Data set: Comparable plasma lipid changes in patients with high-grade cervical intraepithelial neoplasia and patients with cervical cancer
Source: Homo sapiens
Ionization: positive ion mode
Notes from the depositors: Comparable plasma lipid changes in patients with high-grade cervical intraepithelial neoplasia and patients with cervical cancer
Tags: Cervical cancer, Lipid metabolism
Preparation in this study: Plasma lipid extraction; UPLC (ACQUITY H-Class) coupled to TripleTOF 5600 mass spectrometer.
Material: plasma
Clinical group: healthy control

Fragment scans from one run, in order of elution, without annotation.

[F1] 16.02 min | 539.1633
539.1678 999
539.1580 779
522.1494 156

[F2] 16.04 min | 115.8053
74.0979 999
72.0819 48

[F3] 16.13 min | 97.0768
97.0786 654
97.0758 999
82.0543 37
69.0463 77
67.0556 77
56.0557 114
56.0504 37

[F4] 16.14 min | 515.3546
498.4652 281
457.3120 436
457.2999 717
457.2909 436
457.2788 436
329.2189 999
329.2138 577
329.2087 717
143.0119 436

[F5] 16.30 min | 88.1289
88.1162 212
88.1149 499
88.1136 999
88.1122 809
88.1109 311

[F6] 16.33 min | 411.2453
411.2497 696
411.2411 999
353.1769 255
329.2453 353
329.2351 304

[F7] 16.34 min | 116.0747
74.0993 999
72.0833 69

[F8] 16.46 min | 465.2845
465.2894 999
448.1157 160
448.1037 103
407.2268 160
405.2278 211
59.0677 160

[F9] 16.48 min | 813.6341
813.6378 999
813.6298 554
184.0706 109

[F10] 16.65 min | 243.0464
243.0468 691
243.0424 766
187.1447 116
184.9900 383
184.9861 229
183.9786 116
183.9748 229
183.0255 920
183.0217 999
181.9795 75
167.9690 75
165.9935 229
141.9982 229
141.9931 267

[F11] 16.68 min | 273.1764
273.1787 999
215.0087 696
215.0025 803
214.9963 402
59.0578 98

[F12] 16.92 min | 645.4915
645.5012 523
645.4940 999
645.4868 859
59.0620 93
